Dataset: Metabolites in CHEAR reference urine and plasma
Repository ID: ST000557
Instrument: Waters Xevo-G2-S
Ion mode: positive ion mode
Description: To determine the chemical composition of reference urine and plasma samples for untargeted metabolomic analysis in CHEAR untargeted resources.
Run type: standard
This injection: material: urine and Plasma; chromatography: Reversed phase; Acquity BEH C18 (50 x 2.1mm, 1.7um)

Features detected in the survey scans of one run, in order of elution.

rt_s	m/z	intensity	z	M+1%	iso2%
123	113.110	1.5e2	-	-	-
124	384.363	5.0e2	-	-	-
124	565.598	5.0e2	-	-	-
124	98.987	4.4e2	-	-	-
124	160.075	3.9e2	-	-	-
124	103.135	3.7e2	-	-	-
124	582.559	3.4e2	-	-	-
124	305.141	3.0e2	-	-	-
124	393.215	2.3e2	-	-	-
124	400.245	2.1e2	-	-	-
124	146.056	2.1e2	-	-	-
125	432.294	7.2e2	-	-	-
125	476.305	6.5e2	-	-	-
125	406.331	5.9e2	-	-	-
125	125.985	3.4e2	-	-	-
125	116.109	3.4e2	-	-	-
125	624.616	2.9e2	-	-	-
125	709.519	2.0e2	-	-	-
125	428.317	1.9e2	-	-	-
126	583.579	4.4e2	-	-	-
126	137.964	4.4e2	-	-	-
126	174.082	4.1e2	-	-	-
126	611.606	4.0e2	-	-	-
126	224.988	3.5e2	-	-	-
126	310.310	3.1e2	-	-	-
126	612.624	3.0e2	-	-	-
126	328.213	2.8e2	-	-	-
126	289.091	2.7e2	-	-	-
126	400.253	2.3e2	-	-	-
127	583.605	6.7e2	-	-	-
127	274.047	6.5e2	-	-	-
127	339.353	6.4e2	-	-	-
127	165.988	4.9e2	-	-	-
127	420.335	4.6e2	-	-	-
127	349.186	4.3e2	-	-	-
127	371.220	3.1e2	-	-	-
127	401.375	2.7e2	-	-	-
127	141.139	2.7e2	-	-	-
127	539.540	2.2e2	-	-	-
128	305.153	5.2e2	-	-	-
128	356.841	4.4e2	-	-	-
128	360.171	2.6e2	-	-	-
128	213.112	1.8e2	-	-	-
129	338.360	7.4e2	-	-	-
129	199.181	6.8e2	-	-	-
129	261.128	6.7e2	-	-	-
129	559.516	5.6e2	-	-	-
129	429.428	5.1e2	-	-	-
129	282.916	5.0e2	-	-	-
129	556.274	4.9e2	-	-	-
129	130.063	4.6e2	-	-	-
129	305.163	4.5e2	-	-	-
129	327.205	3.7e2	-	-	-
129	282.219	3.2e2	-	-	-
129	428.338	2.8e2	-	-	-
129	173.083	2.2e2	-	-	-
130	235.130	7.4e2	-	-	-
130	472.335	5.2e2	-	-	-
130	300.199	4.8e2	-	-	-
130	520.322	4.3e2	-	-	-
130	708.524	3.9e2	-	-	-
130	171.186	3.4e2	-	-	-
130	336.861	3.1e2	-	-	-
130	221.012	2.6e2	-	-	-
130	523.879	2.5e2	-	-	-
130	98.097	2.1e2	-	-	-
131	125.069	7.3e2	-	-	-
131	290.020	6.6e2	-	-	-
131	566.570	5.8e2	-	-	-
131	167.154	5.5e2	-	-	-
131	432.265	4.6e2	-	-	-
131	166.094	4.2e2	-	-	-
131	109.020	4.0e2	-	-	-
131	448.345	3.9e2	-	-	-
131	432.300	3.3e2	-	-	-
131	372.275	2.8e2	-	-	-
131	564.349	2.7e2	-	-	-
131	167.006	2.1e2	-	-	-
132	399.247	7.5e2	-	-	-
132	566.563	5.5e2	-	-	-
132	537.573	4.5e2	-	-	-
132	327.191	4.1e2	-	-	-
132	143.954	3.8e2	-	-	-
132	283.282	2.7e2	-	-	-
133	285.914	7.5e2	-	-	-
133	134.065	6.6e2	-	-	-
133	90.511	4.0e2	-	-	-
133	282.226	2.8e2	-	-	-
134	284.205	6.9e2	-	-	-
134	282.281	6.1e2	-	-	-
134	336.880	5.1e2	-	-	-
134	113.011	4.1e2	-	-	-
134	108.064	4.1e2	-	-	-
134	125.077	3.9e2	-	-	-
134	302.895	3.9e2	-	-	-
134	172.150	3.6e2	-	-	-
134	188.986	3.0e2	-	-	-
134	104.959	2.9e2	-	-	-
135	399.257	6.6e2	-	-	-
135	300.205	4.9e2	-	-	-
